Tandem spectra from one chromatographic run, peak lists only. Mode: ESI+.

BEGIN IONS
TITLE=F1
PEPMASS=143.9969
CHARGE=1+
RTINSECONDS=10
84.9377 2
84.9598 100
97.0076 5
98.0967 2
102.9481 2
102.9702 19
120.0236 19
120.9810 6
121.9664 4
122.0192 25
END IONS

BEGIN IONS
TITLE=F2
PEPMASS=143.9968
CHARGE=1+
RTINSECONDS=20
84.9598 100
97.0075 6
98.0966 1
102.0134 1
102.9487 2
102.9703 17
120.0236 19
120.9808 6
121.9665 2
122.0192 24
END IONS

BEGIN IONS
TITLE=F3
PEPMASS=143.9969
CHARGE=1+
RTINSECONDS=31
56.9653 2
84.9598 100
97.0079 6
102.0131 3
102.9703 15
120.0237 20
120.9809 5
121.9663 1
122.0194 20
125.9867 1
END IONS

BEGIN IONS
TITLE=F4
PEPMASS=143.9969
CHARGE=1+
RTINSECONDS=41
71.9521 1
84.9598 100
97.0077 6
102.0133 1
102.9702 18
120.0236 17
120.9811 5
121.0268 1
121.9663 2
122.0192 21
END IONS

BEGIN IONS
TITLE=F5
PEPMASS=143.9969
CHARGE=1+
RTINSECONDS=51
56.9653 1
71.9521 1
84.9599 100
97.0077 5
102.9704 16
120.0237 16
120.9809 6
121.9658 3
122.0193 22
END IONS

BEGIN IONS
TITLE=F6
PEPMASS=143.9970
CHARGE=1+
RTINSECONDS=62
84.9599 100
97.0076 6
102.0133 1
102.9704 18
120.0237 18
120.9811 6
121.9667 3
122.0193 21
143.9973 1
END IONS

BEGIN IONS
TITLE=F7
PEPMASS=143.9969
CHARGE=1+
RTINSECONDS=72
71.9524 1
84.9599 100
97.0078 7
102.0137 1
102.9705 18
120.0236 18
120.9809 6
121.9662 1
122.0194 22
END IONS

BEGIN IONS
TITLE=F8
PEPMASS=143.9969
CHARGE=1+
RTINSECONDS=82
56.9655 3
78.9975 1
84.9598 100
97.0074 6
102.0134 1
102.9703 19
120.0237 19
120.9811 5
121.9668 3
122.0192 21
END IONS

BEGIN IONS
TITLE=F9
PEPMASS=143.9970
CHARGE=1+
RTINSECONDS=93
84.9599 100
97.0077 6
102.9704 19
120.0237 20
120.9809 4
121.9661 3
122.0193 25
END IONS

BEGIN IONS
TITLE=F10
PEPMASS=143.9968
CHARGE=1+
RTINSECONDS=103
56.9655 1
78.9974 1
84.9598 100
97.0079 5
102.9703 15
120.0236 17
120.9811 5
121.9664 3
122.0191 24
143.9969 1
END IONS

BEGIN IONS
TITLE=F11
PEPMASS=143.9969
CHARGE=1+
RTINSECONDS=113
56.9654 1
62.9295 4
79.0180 4
84.9599 100
97.0075 8
102.9703 16
120.0238 24
120.9809 4
121.9663 18
122.0193 41
END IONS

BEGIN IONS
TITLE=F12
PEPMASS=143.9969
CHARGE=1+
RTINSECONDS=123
60.9581 10
62.9296 9
79.0181 25
84.9599 100
88.0233 12
97.0076 13
102.9704 14
120.0236 30
121.9662 60
122.0192 63
END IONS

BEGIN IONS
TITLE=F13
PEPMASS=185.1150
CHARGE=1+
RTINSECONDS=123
69.0705 5
79.0210 5
84.9598 100
95.0160 4
102.9706 16
134.0125 4
143.9967 17
162.0075 21
163.1154 4
185.1152 35
END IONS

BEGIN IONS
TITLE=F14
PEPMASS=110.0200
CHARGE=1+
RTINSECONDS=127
55.0548 2
67.0546 7
72.9374 2
77.9988 11
81.0700 5
86.0065 1
87.0041 100
88.0043 2
93.0697 2
96.0094 9
END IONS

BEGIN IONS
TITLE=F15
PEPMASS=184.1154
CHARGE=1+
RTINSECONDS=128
61.0109 24
77.0056 24
79.0211 36
81.0701 65
84.9598 75
93.0369 41
95.0160 100
143.9971 19
161.0994 96
162.0076 19
END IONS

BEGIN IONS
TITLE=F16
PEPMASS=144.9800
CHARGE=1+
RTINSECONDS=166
62.9295 18
103.9556 14
121.9662 100
122.9699 1
144.9822 4
END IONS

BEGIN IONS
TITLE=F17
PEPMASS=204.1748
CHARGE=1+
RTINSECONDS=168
63.0764 2
72.9375 7
113.9638 100
131.9744 35
154.9905 8
204.1747 75
END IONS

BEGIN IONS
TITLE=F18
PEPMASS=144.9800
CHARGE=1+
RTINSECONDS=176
62.9296 17
80.9398 1
103.9557 12
121.9663 100
122.9697 1
144.9823 4
END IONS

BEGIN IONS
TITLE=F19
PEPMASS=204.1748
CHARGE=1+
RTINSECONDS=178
72.9375 5
77.8780 4
88.9774 3
113.9637 100
131.9743 47
154.9907 4
177.2271 3
191.2204 3
204.1748 95
END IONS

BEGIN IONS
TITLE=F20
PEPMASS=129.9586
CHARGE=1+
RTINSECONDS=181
72.9376 23
77.9991 11
87.0042 100
87.0192 26
88.0755 6
88.9322 11
90.9477 7
96.0096 6
113.9638 35
END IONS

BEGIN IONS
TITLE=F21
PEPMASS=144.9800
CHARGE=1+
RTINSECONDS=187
62.9295 18
103.9557 12
120.9650 1
121.9663 100
122.9698 1
144.9823 5
END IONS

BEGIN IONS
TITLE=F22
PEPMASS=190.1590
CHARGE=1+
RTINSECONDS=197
51.7034 3
52.3342 3
149.0235 17
183.7722 4
190.1592 100
END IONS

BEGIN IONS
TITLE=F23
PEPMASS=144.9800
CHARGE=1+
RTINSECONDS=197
62.9295 17
103.9556 13
121.9662 100
144.9823 4
END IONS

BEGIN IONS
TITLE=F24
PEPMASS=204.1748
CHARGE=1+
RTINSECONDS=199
60.0782 3
72.9376 6
77.9542 3
78.8900 4
113.9637 100
124.8336 5
131.9744 36
154.9910 6
204.1747 86
END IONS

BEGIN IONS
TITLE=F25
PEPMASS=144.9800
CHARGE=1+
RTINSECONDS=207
62.9295 17
103.9557 14
120.9652 1
121.9663 100
144.9819 5
END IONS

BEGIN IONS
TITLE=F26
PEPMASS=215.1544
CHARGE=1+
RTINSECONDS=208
132.9293 7
133.9302 36
151.9400 61
169.0322 4
215.1542 100
END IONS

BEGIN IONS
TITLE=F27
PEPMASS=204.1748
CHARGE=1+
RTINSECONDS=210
72.9374 7
113.9637 79
131.9745 28
147.0448 4
154.9911 5
204.1749 100
END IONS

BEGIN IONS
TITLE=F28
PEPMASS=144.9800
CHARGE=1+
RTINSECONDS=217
62.9295 17
103.9556 12
120.9652 3
121.9662 100
144.9825 3
END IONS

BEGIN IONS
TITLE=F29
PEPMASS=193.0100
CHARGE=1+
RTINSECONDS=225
58.9184 6
109.0284 7
111.9678 9
111.9845 9
150.8055 7
165.0189 25
193.0131 100
END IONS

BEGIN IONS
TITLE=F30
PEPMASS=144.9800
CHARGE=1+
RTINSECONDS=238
62.9295 19
103.9556 11
120.9653 2
121.9662 100
144.9822 5
END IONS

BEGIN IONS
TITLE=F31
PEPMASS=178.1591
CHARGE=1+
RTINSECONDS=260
54.5948 3
60.8054 3
79.3822 3
86.2200 2
97.8428 3
155.9742 5
178.1591 100
END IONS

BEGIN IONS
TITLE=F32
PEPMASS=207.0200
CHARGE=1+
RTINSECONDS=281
115.9641 100
116.9722 3
133.9747 26
156.9911 3
165.9913 6
184.0020 11
END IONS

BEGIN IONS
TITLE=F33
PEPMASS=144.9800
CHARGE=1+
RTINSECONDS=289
62.9295 18
103.9556 12
120.9651 4
121.9662 100
144.9823 5
END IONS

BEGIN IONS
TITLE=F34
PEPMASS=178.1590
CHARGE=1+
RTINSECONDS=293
86.9975 3
140.9514 3
155.9749 15
178.1588 100
END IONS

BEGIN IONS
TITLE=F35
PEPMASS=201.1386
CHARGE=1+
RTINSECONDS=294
69.0170 2
117.9594 14
135.9702 4
201.1385 100
END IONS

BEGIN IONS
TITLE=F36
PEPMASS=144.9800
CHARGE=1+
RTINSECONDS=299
62.9294 16
80.9399 1
103.9555 12
120.9649 4
121.9662 100
122.9646 2
144.9818 4
END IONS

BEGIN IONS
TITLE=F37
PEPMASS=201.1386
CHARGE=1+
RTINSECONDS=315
76.8920 2
89.9522 2
117.9597 13
135.9701 5
201.1384 100
END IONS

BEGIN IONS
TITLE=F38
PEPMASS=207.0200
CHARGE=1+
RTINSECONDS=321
115.9642 100
116.9728 5
133.9746 28
156.9908 3
165.9907 6
184.0018 10
END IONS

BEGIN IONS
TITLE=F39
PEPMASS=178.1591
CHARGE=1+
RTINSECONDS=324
102.9482 6
120.9593 4
135.0995 3
155.9748 14
172.9466 3
178.1591 100
END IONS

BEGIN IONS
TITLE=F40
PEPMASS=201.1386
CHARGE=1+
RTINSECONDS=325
77.9724 2
117.9597 11
157.2000 2
201.1386 100
END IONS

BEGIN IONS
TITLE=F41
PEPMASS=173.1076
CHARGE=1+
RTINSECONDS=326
53.9447 2
68.0717 2
87.0191 13
118.9672 5
141.9835 2
164.0483 2
173.1071 100
END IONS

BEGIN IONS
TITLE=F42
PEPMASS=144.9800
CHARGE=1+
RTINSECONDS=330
62.9295 17
80.9400 1
103.9556 12
120.9653 6
121.9662 100
144.9828 5
END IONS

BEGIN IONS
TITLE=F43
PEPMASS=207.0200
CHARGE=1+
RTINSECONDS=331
115.9642 100
116.9718 4
133.9747 29
138.9801 1
156.9906 4
165.9910 7
184.0016 13
END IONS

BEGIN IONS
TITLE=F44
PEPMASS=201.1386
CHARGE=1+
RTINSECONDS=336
110.1448 2
113.9095 2
117.9595 13
201.1386 100
END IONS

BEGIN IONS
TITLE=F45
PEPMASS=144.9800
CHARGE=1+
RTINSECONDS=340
62.9295 17
103.9557 11
120.9652 6
121.9662 100
122.9638 1
131.9612 1
144.9825 5
END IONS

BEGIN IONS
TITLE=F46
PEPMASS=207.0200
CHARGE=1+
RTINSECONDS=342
115.9642 100
116.9726 5
133.9747 27
148.1123 2
156.9911 3
165.9910 7
184.0019 11
END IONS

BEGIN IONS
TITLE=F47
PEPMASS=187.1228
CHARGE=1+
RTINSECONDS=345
73.0286 3
88.0216 15
122.9644 12
143.1347 2
145.9800 2
160.0860 3
179.1141 2
187.1229 100
END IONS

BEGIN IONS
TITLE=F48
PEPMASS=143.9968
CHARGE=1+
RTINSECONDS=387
62.9295 16
79.0181 22
84.9598 92
88.0232 13
97.0076 12
102.9702 16
103.9555 12
120.0235 22
121.9662 100
122.0193 68
END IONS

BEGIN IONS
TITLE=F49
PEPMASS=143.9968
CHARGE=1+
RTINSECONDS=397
62.9294 5
79.0181 8
84.9598 100
97.0076 10
102.9703 15
120.0236 33
120.9649 4
120.9808 5
121.9661 40
122.0192 59
END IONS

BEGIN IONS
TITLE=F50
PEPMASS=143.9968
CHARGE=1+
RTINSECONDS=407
56.9653 1
84.9598 100
97.0077 8
102.0131 3
102.9484 1
102.9703 18
120.0237 24
120.9808 7
121.9662 8
122.0193 33
END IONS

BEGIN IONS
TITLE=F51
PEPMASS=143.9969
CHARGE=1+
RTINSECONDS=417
83.9300 2
84.9598 100
97.0076 6
102.9480 2
102.9703 16
120.0236 19
120.9645 1
120.9806 6
121.9661 5
122.0192 24
END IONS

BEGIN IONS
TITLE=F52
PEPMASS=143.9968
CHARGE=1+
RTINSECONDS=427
71.9522 1
84.9598 100
97.0076 7
102.9480 3
102.9702 15
120.0234 17
120.9808 6
121.9661 4
122.0192 18
125.9637 1
END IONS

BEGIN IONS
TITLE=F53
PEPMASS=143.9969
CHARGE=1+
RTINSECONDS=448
56.9652 1
78.9972 1
84.9598 100
97.0073 5
102.9703 16
120.0235 18
120.9809 6
121.9663 3
122.0194 22
END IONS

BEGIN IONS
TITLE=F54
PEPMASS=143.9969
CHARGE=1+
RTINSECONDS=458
56.9653 1
84.9598 100
97.0075 6
102.0131 1
102.9702 17
120.0237 21
120.9809 6
121.0267 1
121.9662 3
122.0192 20
END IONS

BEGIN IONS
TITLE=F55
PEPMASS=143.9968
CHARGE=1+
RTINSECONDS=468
78.9974 1
84.9598 100
97.0078 5
102.0133 1
102.9702 17
120.0236 16
120.9805 5
121.9660 4
122.0192 21
END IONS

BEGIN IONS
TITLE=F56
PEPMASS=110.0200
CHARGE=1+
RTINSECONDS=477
72.9374 8
77.9989 11
87.0041 100
END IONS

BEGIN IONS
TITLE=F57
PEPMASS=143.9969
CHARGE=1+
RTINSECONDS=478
60.9870 1
78.9972 1
84.9598 100
97.0077 6
102.0130 2
102.9703 20
120.0236 21
120.9809 6
121.9663 4
122.0193 19
END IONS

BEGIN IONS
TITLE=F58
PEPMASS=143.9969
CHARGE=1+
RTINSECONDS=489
56.9654 3
78.9974 1
84.9598 100
97.0077 5
102.0131 1
102.9703 16
120.0236 16
120.9807 5
121.9667 3
122.0192 18
END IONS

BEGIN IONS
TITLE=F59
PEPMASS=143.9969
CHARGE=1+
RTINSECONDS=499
84.9598 100
97.0078 7
102.0127 1
102.9702 16
103.9552 1
120.0237 20
120.9810 6
121.9658 3
122.0192 21
END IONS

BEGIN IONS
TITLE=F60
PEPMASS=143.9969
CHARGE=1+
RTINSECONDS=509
84.9598 100
97.0076 6
102.0132 1
102.9702 19
120.0236 16
120.9807 4
121.9663 2
122.0193 20
END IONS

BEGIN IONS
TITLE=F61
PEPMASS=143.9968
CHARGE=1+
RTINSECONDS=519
56.9653 1
78.9972 1
84.9598 100
97.0076 5
102.9702 17
120.0235 16
120.9807 7
121.9664 4
122.0192 25
143.9973 1
END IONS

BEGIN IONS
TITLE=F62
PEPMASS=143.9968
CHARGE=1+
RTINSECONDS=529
56.9653 1
78.9970 1
84.9597 100
97.0075 6
102.0130 3
102.9703 15
120.0235 16
120.9806 3
121.9661 4
122.0192 19
END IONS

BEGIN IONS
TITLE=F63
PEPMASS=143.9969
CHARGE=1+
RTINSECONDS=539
56.9653 1
78.9972 1
84.9598 100
97.0075 8
102.9703 18
120.0235 16
120.9808 7
121.9660 1
122.0192 21
143.9974 1
END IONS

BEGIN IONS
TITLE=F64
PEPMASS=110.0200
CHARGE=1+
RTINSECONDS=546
72.9374 7
87.0041 100
102.8625 5
107.1300 7
END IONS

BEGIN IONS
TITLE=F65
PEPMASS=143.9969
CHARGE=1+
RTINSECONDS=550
56.9654 1
78.9971 1
84.9598 100
97.0076 5
102.9704 18
120.0236 21
120.9810 6
121.9658 4
122.0191 23
END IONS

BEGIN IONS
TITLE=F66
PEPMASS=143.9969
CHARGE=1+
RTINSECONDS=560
56.9652 1
78.9972 1
84.9598 100
97.0077 5
102.9702 16
120.0236 15
120.9810 6
121.9661 2
122.0191 20
125.9862 1
END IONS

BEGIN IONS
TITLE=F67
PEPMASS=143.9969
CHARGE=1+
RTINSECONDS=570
56.9653 3
84.9598 100
97.0077 5
102.0130 1
102.9703 15
120.0237 21
120.9807 4
121.9660 2
122.0192 22
143.9969 1
END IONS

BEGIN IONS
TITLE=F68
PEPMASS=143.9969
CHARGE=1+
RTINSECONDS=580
56.9653 2
71.9523 1
84.9598 100
97.0075 7
102.9701 19
120.0235 18
120.9808 7
121.9662 2
122.0193 26
END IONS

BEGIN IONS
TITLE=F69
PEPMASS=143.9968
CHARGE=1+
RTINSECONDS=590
56.9653 1
78.9972 1
79.0181 1
84.9598 100
97.0077 10
102.9703 19
120.0236 28
120.9809 5
121.9660 11
122.0192 31
END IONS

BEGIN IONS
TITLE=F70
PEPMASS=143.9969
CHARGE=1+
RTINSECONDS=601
60.9582 4
62.9295 4
79.0182 23
84.9598 100
88.0232 11
97.0075 7
102.9703 21
120.0236 26
121.9662 34
122.0192 56
END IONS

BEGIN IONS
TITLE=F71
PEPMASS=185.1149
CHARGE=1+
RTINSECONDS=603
54.0844 4
59.9026 4
84.9598 100
102.9703 20
120.9650 5
143.9969 18
158.9737 4
162.0071 22
163.1150 11
185.1146 51
END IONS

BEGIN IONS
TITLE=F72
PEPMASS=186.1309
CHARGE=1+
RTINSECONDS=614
61.0109 24
75.0263 27
79.0212 46
93.0368 66
95.0159 24
107.0523 16
122.9645 25
145.1041 26
163.1148 100
186.1287 20
END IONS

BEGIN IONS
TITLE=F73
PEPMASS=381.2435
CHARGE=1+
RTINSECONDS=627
69.0332 5
249.7930 7
381.2440 100
END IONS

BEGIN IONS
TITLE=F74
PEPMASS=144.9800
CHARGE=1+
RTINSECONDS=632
62.9295 19
103.9555 13
120.9649 1
121.9661 100
122.9695 1
144.9821 4
END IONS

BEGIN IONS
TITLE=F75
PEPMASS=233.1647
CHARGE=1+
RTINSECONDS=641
150.9357 41
168.9460 100
174.1273 26
189.1389 7
233.1666 80
END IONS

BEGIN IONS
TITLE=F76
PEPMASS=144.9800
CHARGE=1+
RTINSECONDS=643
62.9294 20
103.9555 13
121.9661 100
122.9704 1
144.9820 4
END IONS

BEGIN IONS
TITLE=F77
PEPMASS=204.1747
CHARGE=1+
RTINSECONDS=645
72.9373 7
90.9479 3
113.9636 100
131.9742 40
154.9903 8
204.1746 25
END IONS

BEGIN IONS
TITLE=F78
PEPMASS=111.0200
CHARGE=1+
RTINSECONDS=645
70.0654 9
72.9374 3
77.9988 8
84.0445 2
87.0041 100
88.0043 8
90.9482 2
96.0096 4
97.0098 3
105.0515 2
END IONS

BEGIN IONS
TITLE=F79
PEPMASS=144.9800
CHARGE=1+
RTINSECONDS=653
62.9294 20
103.9556 13
121.9661 100
122.9695 1
144.9820 5
END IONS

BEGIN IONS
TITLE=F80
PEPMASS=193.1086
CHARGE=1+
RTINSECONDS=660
71.9296 8
72.9374 25
90.9479 8
113.9637 100
130.9664 34
131.9744 82
148.9771 60
149.9848 11
154.9899 13
173.0009 27
END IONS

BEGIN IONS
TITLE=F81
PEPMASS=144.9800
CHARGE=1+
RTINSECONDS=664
62.9295 18
103.9556 12
120.9649 2
121.9662 100
144.9823 4
END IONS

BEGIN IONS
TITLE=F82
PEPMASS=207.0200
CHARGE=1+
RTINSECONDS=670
70.9758 2
85.0365 2
99.0272 2
115.9641 100
116.9720 3
133.9748 25
148.1119 5
156.9900 4
165.9912 9
184.0018 13
END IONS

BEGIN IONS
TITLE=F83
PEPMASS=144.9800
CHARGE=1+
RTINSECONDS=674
62.9295 17
103.9555 14
120.9647 3
121.9661 100
144.9821 4
END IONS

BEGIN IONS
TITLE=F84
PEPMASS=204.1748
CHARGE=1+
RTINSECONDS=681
113.9638 100
131.9745 35
204.1746 84
END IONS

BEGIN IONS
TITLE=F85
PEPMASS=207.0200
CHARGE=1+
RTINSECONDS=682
96.8532 1
113.9633 2
115.9640 100
125.9731 1
133.9744 26
148.1128 6
156.9906 5
165.9910 9
184.0015 8
189.8311 2
END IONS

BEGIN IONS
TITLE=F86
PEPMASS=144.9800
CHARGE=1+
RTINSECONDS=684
62.9295 20
103.9555 12
120.9647 1
121.9661 100
144.9821 3
END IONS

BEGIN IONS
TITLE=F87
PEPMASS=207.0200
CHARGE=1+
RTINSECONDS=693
57.0836 2
115.9641 100
116.9720 3
119.0722 2
133.9745 34
148.1128 2
156.9913 3
165.9909 7
184.0010 14
END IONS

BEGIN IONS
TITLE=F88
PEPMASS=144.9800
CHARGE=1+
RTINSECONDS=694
62.9295 18
103.9556 11
120.9646 1
121.9662 100
144.9821 3
END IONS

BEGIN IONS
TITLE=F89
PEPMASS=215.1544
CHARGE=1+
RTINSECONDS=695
72.0662 4
127.1633 5
133.9307 16
151.9398 44
215.1544 100
END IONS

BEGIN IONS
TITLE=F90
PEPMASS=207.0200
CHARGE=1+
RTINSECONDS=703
91.9658 1
115.9641 100
116.9721 2
133.9746 30
138.9788 1
148.1129 2
156.9916 2
165.9906 5
184.0011 12
195.0891 2
END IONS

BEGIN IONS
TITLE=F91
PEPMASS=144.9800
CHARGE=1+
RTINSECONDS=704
62.9295 14
103.9556 12
120.9649 2
121.9662 100
122.9643 2
144.9822 5
END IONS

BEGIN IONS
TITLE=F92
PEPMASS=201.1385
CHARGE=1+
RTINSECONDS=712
55.0430 1
117.9592 3
201.1385 100
END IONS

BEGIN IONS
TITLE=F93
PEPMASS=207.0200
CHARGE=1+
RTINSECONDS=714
115.9641 100
116.0005 2
116.9718 7
133.9745 30
148.1123 2
156.9911 2
165.9907 7
184.0010 10
END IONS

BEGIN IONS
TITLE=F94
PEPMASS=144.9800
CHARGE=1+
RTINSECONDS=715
62.9295 17
103.9555 12
120.9651 2
121.9661 100
144.9820 5
END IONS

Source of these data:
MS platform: Q Exactive
Study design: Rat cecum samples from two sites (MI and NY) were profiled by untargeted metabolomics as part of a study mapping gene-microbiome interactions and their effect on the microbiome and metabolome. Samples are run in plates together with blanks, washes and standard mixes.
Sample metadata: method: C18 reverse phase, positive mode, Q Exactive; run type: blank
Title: CMI - SEED - Cecum Metabolomics
Repository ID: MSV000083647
